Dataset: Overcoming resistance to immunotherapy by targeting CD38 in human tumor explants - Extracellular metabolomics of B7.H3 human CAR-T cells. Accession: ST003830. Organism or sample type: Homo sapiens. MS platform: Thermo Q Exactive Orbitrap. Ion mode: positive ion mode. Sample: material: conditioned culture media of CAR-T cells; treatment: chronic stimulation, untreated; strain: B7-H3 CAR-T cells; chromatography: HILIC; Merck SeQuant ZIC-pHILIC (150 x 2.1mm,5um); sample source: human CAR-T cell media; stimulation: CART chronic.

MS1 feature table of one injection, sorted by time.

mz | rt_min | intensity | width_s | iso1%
207.124 | 7.71 | 3.4e5 | 17 | -
152.047 | 7.73 | 7.8e5 | 81 | -
367.050 | 7.73 | 6.5e5 | 21 | -
257.150 | 7.73 | 4.9e5 | 35 | -
288.203 | 7.73 | 4.0e5 | 18 | -
180.069 | 7.73 | 3.7e5 | 17 | -
268.093 | 7.73 | 3.6e5 | 20 | -
168.138 | 7.74 | 4.8e5 | 58 | -
187.144 | 7.74 | 4.2e5 | 52 | -
144.982 | 7.76 | 9.4e5 | 32 | -
95.060 | 7.76 | 4.6e5 | 47 | -
214.100 | 7.76 | 4.2e5 | 24 | -
161.092 | 7.80 | 3.2e6 | 14 | 13
172.133 | 7.80 | 2.1e6 | 68 | -
144.066 | 7.80 | 1.5e6 | 23 | -
162.103 | 7.80 | 1.3e6 | 13 | -
141.066 | 7.80 | 9.3e5 | 29 | -
247.129 | 7.80 | 7.1e5 | 25 | -
162.169 | 7.80 | 7.1e5 | 12 | -
154.057 | 7.80 | 5.7e5 | 9 | -
174.040 | 7.80 | 5.3e5 | 33 | -
242.114 | 7.80 | 4.1e5 | 30 | -
112.051 | 7.80 | 4.0e5 | 20 | -
112.039 | 7.80 | 3.8e5 | 22 | -
201.051 | 7.80 | 3.6e5 | 15 | -
162.105 | 7.82 | 3.7e6 | 12 | -
187.071 | 7.82 | 2.6e6 | 26 | -
164.116 | 7.82 | 2.4e6 | 12 | 10
162.119 | 7.82 | 2.2e6 | 13 | -
150.058 | 7.82 | 1.8e6 | 29 | -
228.196 | 7.82 | 9.9e5 | 66 | -
162.101 | 7.82 | 7.9e5 | 9 | -
164.119 | 7.82 | 7.4e5 | 13 | -
162.125 | 7.82 | 6.0e5 | 12 | -
152.071 | 7.82 | 4.0e5 | 31 | -
126.066 | 7.82 | 3.9e5 | 28 | -
237.196 | 7.82 | 3.8e5 | 62 | -
726.837 | 7.82 | 3.7e5 | 15 | -
226.180 | 7.82 | 3.7e5 | 49 | -
162.057 | 7.84 | 9.6e5 | 12 | -
309.127 | 7.84 | 9.5e5 | 8 | -
294.155 | 7.84 | 7.9e5 | 35 | -
291.119 | 7.84 | 6.3e5 | 17 | -
251.075 | 7.86 | 9.7e5 | 12 | -
218.102 | 7.86 | 7.2e5 | 36 | -
103.039 | 7.86 | 3.4e5 | 10 | -
163.110 | 7.88 | 1.7e6 | 13 | -
350.162 | 7.88 | 1.2e6 | 9 | -
229.093 | 7.88 | 1.1e6 | 12 | -
206.045 | 7.88 | 6.9e5 | 10 | -
102.091 | 7.88 | 6.4e5 | 13 | -
212.067 | 7.88 | 6.2e5 | 12 | -
204.160 | 7.88 | 5.9e5 | 14 | -
259.140 | 7.88 | 5.9e5 | 13 | -
257.027 | 7.88 | 5.6e5 | 13 | -
109.101 | 7.88 | 4.9e5 | 66 | -
308.113 | 7.88 | 4.6e5 | 25 | -
260.197 | 7.88 | 4.2e5 | 21 | -
205.097 | 7.88 | 3.8e5 | 35 | -
124.087 | 7.90 | 3.1e6 | 54 | -
74.097 | 7.90 | 2.3e6 | 7 | 11
320.073 | 7.90 | 2.2e6 | 10 | -
236.014 | 7.90 | 1.7e6 | 39 | -
206.102 | 7.90 | 8.1e5 | 12 | -
138.055 | 7.90 | 6.3e5 | 17 | -
532.184 | 7.90 | 5.7e5 | 7 | -
726.336 | 7.90 | 5.2e5 | 15 | -
260.124 | 7.90 | 3.7e5 | 29 | -
237.048 | 7.90 | 3.5e5 | 18 | -
550.195 | 7.92 | 1.9e6 | 13 | 22
717.823 | 7.92 | 1.1e6 | 17 | 82
184.060 | 7.92 | 1.1e6 | 17 | -
198.076 | 7.92 | 1.0e6 | 18 | -
89.035 | 7.92 | 8.8e5 | 13 | -
208.082 | 7.92 | 6.7e5 | 31 | -
197.056 | 7.92 | 6.0e5 | 24 | -
385.004 | 7.92 | 5.9e5 | 23 | -
261.121 | 7.92 | 5.6e5 | 23 | -
153.041 | 7.92 | 5.1e5 | 26 | -
211.021 | 7.92 | 4.2e5 | 15 | -
200.056 | 7.92 | 3.9e5 | 24 | -
261.144 | 7.92 | 3.7e5 | 16 | -
307.065 | 7.92 | 3.4e5 | 13 | -
202.071 | 7.94 | 1.7e6 | 17 | -
155.082 | 7.94 | 1.3e6 | 24 | -
250.051 | 7.94 | 8.1e5 | 28 | -
312.111 | 7.94 | 4.1e5 | 31 | -
402.081 | 7.94 | 3.6e5 | 18 | -
549.198 | 7.96 | 6.1e5 | 9 | -
258.097 | 7.96 | 4.2e5 | 28 | -
221.113 | 7.96 | 3.6e5 | 14 | -
391.182 | 7.97 | 3.0e6 | 13 | 16
273.108 | 7.97 | 1.6e6 | 25 | -
155.043 | 7.97 | 1.6e6 | 16 | -
413.084 | 7.97 | 1.1e6 | 17 | -
277.089 | 7.97 | 8.7e5 | 13 | -
403.230 | 7.97 | 8.6e5 | 13 | -
172.116 | 7.97 | 6.6e5 | 51 | -
277.148 | 7.97 | 5.8e5 | 11 | -
409.073 | 7.97 | 5.1e5 | 15 | -
281.030 | 7.97 | 5.0e5 | 21 | -
388.151 | 7.97 | 5.0e5 | 17 | -
294.064 | 7.97 | 4.4e5 | 11 | -
579.152 | 7.99 | 2.6e6 | 14 | 21
129.102 | 7.99 | 1.3e6 | 16 | -
244.079 | 7.99 | 8.3e5 | 15 | -
595.126 | 7.99 | 8.0e5 | 13 | 27
379.121 | 7.99 | 6.0e5 | 11 | -
270.145 | 7.99 | 4.2e5 | 9 | -
406.080 | 8.01 | 1.9e6 | 14 | -
578.155 | 8.01 | 1.3e6 | 14 | -
156.102 | 8.01 | 1.3e6 | 15 | -
97.029 | 8.01 | 5.0e5 | 15 | -
286.140 | 8.01 | 4.7e5 | 26 | -
489.124 | 8.01 | 4.7e5 | 20 | -
394.083 | 8.01 | 4.6e5 | 20 | -
488.178 | 8.01 | 4.5e5 | 13 | -
224.059 | 8.01 | 4.5e5 | 17 | -
511.050 | 8.01 | 3.6e5 | 16 | -
164.092 | 8.01 | 3.4e5 | 36 | -
74.097 | 8.03 | 3.8e6 | 16 | -
145.050 | 8.03 | 2.4e6 | 16 | -
85.028 | 8.03 | 2.0e6 | 17 | -
469.080 | 8.03 | 7.6e5 | 16 | -
262.129 | 8.03 | 6.9e5 | 38 | -
216.098 | 8.03 | 6.9e5 | 11 | -
166.071 | 8.03 | 5.7e5 | 25 | -
392.167 | 8.03 | 4.8e5 | 15 | -
574.196 | 8.03 | 4.7e5 | 14 | -
115.087 | 8.03 | 4.4e5 | 18 | -
168.066 | 8.03 | 4.0e5 | 32 | -
385.150 | 8.05 | 3.8e6 | 16 | -
204.087 | 8.05 | 3.7e6 | 17 | 8
127.039 | 8.05 | 1.7e6 | 17 | -
495.076 | 8.05 | 1.4e6 | 17 | 21
408.079 | 8.05 | 1.4e6 | 14 | -
362.086 | 8.05 | 1.1e6 | 12 | -
368.136 | 8.05 | 9.1e5 | 16 | -
494.080 | 8.05 | 7.6e5 | 17 | -
163.060 | 8.05 | 6.8e5 | 14 | -
213.088 | 8.05 | 6.0e5 | 14 | -
195.038 | 8.05 | 6.0e5 | 10 | -
759.214 | 8.05 | 4.7e5 | 13 | -
601.134 | 8.05 | 4.2e5 | 11 | -
219.027 | 8.05 | 4.1e5 | 11 | -
683.125 | 8.05 | 3.6e5 | 13 | -
230.114 | 8.07 | 2.0e6 | 21 | -
472.184 | 8.07 | 1.7e6 | 12 | 18
243.098 | 8.07 | 1.7e6 | 15 | -
197.090 | 8.07 | 1.6e6 | 17 | -
176.105 | 8.07 | 1.4e6 | 16 | -
185.092 | 8.07 | 1.3e6 | 32 | -
175.102 | 8.07 | 1.0e6 | 15 | -
490.121 | 8.07 | 9.6e5 | 18 | -
333.099 | 8.07 | 6.6e5 | 14 | -
207.098 | 8.07 | 6.5e5 | 15 | -
382.151 | 8.07 | 6.4e5 | 14 | -
520.145 | 8.07 | 5.6e5 | 10 | -
449.127 | 8.07 | 5.2e5 | 13 | -
297.078 | 8.07 | 4.4e5 | 14 | -
376.102 | 8.07 | 4.4e5 | 9 | -
573.053 | 8.07 | 4.1e5 | 21 | -
244.166 | 8.07 | 3.9e5 | 11 | -
235.081 | 8.07 | 3.4e5 | 24 | -
287.081 | 8.09 | 2.1e6 | 10 | 12
258.108 | 8.09 | 1.3e6 | 13 | -
255.098 | 8.09 | 4.9e5 | 26 | -
471.187 | 8.09 | 3.8e5 | 9 | -
240.108 | 8.09 | 3.5e5 | 8 | -
855.941 | 8.11 | 4.9e5 | 13 | -
297.094 | 8.13 | 3.6e6 | 10 | 9
332.095 | 8.13 | 3.3e6 | 13 | -
106.086 | 8.13 | 2.3e6 | 18 | -
194.118 | 8.13 | 8.9e5 | 66 | -
348.069 | 8.13 | 6.3e5 | 12 | -
173.103 | 8.13 | 4.7e5 | 48 | -
301.075 | 8.13 | 4.4e5 | 16 | -
392.193 | 8.15 | 3.1e6 | 13 | 24
385.129 | 8.15 | 3.0e6 | 14 | -
310.113 | 8.15 | 2.9e6 | 14 | 15
241.130 | 8.15 | 2.8e6 | 16 | 12
302.135 | 8.15 | 2.7e6 | 12 | 12
215.066 | 8.15 | 2.0e6 | 26 | -
349.052 | 8.15 | 2.0e6 | 9 | -
222.043 | 8.15 | 1.8e6 | 14 | -
302.071 | 8.15 | 1.4e6 | 22 | -
246.108 | 8.15 | 1.2e6 | 15 | -
156.029 | 8.15 | 1.1e6 | 30 | -
951.156 | 8.15 | 1.0e6 | 10 | -
188.092 | 8.15 | 8.9e5 | 10 | -
329.062 | 8.15 | 8.9e5 | 9 | -
203.139 | 8.15 | 8.7e5 | 20 | -
307.026 | 8.15 | 8.3e5 | 21 | -
318.129 | 8.15 | 7.9e5 | 12 | -
84.081 | 8.15 | 7.4e5 | 14 | -
951.488 | 8.15 | 5.5e5 | 15 | -
164.067 | 8.15 | 5.5e5 | 32 | -
232.093 | 8.15 | 4.0e5 | 13 | -
449.040 | 8.15 | 3.7e5 | 13 | -
248.124 | 8.15 | 3.5e5 | 18 | -
